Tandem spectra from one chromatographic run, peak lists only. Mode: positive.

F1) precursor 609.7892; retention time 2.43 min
167.0817 49
195.0766 49
196.0601 99
213.0864 51
215.1397 999
216.1423 128
217.1344 136
244.1660 294
277.0848 103
488.2863 112

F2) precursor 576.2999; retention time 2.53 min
110.0716 206
120.0809 258
217.1204 999
226.1188 237
235.1190 290
266.1254 300
314.1711 784
331.1601 286
363.1765 268
428.2138 425

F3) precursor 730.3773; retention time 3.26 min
217.1339 260
245.1151 999
284.1246 687
316.1516 270
369.2133 168
397.2082 340
489.2349 235
514.2876 805
515.2911 254
560.2710 150

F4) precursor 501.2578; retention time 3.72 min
155.0816 388
183.1492 350
213.0872 337
217.1340 231
230.1135 999
233.1279 234
245.1280 197
252.1330 196
261.1243 193
337.2225 281

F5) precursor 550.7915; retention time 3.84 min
136.0757 302
155.0817 269
183.1491 325
213.0867 191
217.1333 237
230.1138 999
235.1437 183
252.1338 148
337.2228 378
365.2176 223

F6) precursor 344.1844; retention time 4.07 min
110.0712 999
111.0687 178
116.0696 171
120.0795 171
129.1043 275
155.0964 172
217.1322 185
244.1699 321
248.1436 185
266.1637 185

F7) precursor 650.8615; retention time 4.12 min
155.0845 147
173.1318 317
183.1523 242
201.1272 453
213.0905 138
229.1590 118
230.1177 999
300.1964 229
337.2282 333
365.2225 173

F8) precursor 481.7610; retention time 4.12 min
120.0830 999
121.0863 130
143.1205 99
199.1113 250
217.1366 355
223.1125 159
227.1067 519
245.1317 248
326.1777 142
471.2332 81

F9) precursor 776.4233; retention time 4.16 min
197.1283 170
230.1138 208
245.1133 999
246.1161 135
296.1961 163
331.1601 130
455.2646 114
583.3220 248
707.4058 120
725.4177 121

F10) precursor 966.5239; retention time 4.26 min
229.1531 89
263.1388 181
326.2047 101
360.1907 999
361.1925 231
362.2044 120
409.2064 197
419.2272 87
508.2761 191
607.3404 88

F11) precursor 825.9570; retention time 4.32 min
197.1286 234
199.1073 216
227.1026 435
230.1134 323
296.1965 300
344.1800 999
345.1844 181
455.2624 190
583.3223 412
725.4156 347

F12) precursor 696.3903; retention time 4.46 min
120.0810 135
200.1390 567
245.1134 999
246.1164 152
342.1793 230
455.2631 156
472.2899 135
583.3226 325
584.3247 136
638.3471 161

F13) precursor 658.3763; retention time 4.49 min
120.0808 167
169.1334 111
183.1492 115
211.1431 148
217.1325 185
245.1134 999
342.1793 243
455.2629 169
472.2890 122
583.3236 216

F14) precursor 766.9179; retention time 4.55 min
169.1331 686
227.1018 494
310.1387 542
344.1803 963
381.2117 639
409.2062 999
455.2630 364
508.2749 796
583.3212 730
584.3240 331

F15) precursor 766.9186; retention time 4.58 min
120.0814 338
169.1327 555
227.1011 520
229.1535 427
342.1819 389
344.1804 999
381.2097 520
409.2061 902
508.2734 537
583.3215 658

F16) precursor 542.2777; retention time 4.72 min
116.0698 647
136.0754 967
155.0812 999
183.1486 977
187.1063 649
213.0875 944
229.1536 702
266.1259 648
312.1532 576
337.2214 593

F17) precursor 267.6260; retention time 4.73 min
110.0708 544
140.0492 224
167.0596 999
168.0619 224
185.0705 667
186.0750 126
195.0559 170
212.0813 194
213.0646 131
223.1564 101

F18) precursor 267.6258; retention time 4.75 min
110.0710 427
140.0497 207
167.0601 999
168.0641 124
178.1319 116
185.0710 477
186.0723 85
209.1036 94
212.0820 140
213.0636 125

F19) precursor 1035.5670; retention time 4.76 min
245.1127 999
342.1779 112
344.1825 175
455.2638 137
583.3209 368
584.3261 141
638.3464 110
827.4283 278
1032.6150 134
1033.6038 102

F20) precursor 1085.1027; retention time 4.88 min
227.1013 244
344.1805 999
345.1860 284
365.2161 224
583.3201 459
584.3231 194
638.3463 203
926.4927 302
1032.6051 299
1083.5463 658

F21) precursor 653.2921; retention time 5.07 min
86.0960 63
183.1507 78
217.1170 437
229.1523 98
296.1028 461
297.1056 99
324.0967 999
325.1000 215
326.2051 68
437.1799 119

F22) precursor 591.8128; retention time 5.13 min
120.0799 410
229.1503 247
245.1126 999
246.1163 256
310.1897 507
337.1028 285
342.1786 433
392.1700 235
427.2709 256
583.3277 299

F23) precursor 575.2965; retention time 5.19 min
116.0705 120
183.1478 129
194.0711 152
213.1231 999
214.1265 99
236.1161 86
262.1563 79
266.1300 87
335.1817 184
363.1797 85

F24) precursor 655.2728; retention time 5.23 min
129.1017 28
183.1477 24
185.1668 19
212.1462 20
213.1269 20
229.1524 27
244.1281 33
555.2976 19
622.0266 19
655.2739 999

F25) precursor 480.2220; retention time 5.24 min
167.0607 73
185.0717 74
195.0546 53
213.0654 109
214.0694 44
238.0968 59
248.1176 54
266.1284 999
267.1310 222
294.1227 61

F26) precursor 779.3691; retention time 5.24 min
226.1171 93
244.1258 33
280.1438 668
281.1465 123
308.1381 999
309.1411 172
310.1436 40
355.1591 58
472.2385 165
473.2377 44

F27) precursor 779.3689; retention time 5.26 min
198.1243 38
226.1171 129
280.1433 698
281.1464 132
308.1385 999
309.1409 211
310.1448 46
355.1593 88
472.2378 185
473.2373 43

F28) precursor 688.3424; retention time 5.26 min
183.1496 508
211.1434 373
229.1538 128
268.0714 96
326.2047 192
335.1488 999
336.1512 168
363.1441 327
364.1518 106
460.1943 114

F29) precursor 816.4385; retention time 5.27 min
130.0499 50
147.0754 115
169.1325 138
244.1287 999
245.1311 171
349.2009 69
377.1952 313
378.2009 99
440.2518 63
474.2460 164

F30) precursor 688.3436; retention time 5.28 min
183.1484 462
211.1437 463
229.1538 180
268.0689 92
326.2067 171
335.1491 999
336.1542 362
363.1433 498
364.1456 111
460.1974 112

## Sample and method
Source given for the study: environmental samples
Acquired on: maXis
Preparation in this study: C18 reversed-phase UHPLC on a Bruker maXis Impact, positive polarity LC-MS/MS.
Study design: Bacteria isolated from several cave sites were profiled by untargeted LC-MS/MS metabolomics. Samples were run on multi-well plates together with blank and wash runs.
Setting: cave
Material: bacterial isolate
Study: Cave Bacteria Metabolic Profiling
Repository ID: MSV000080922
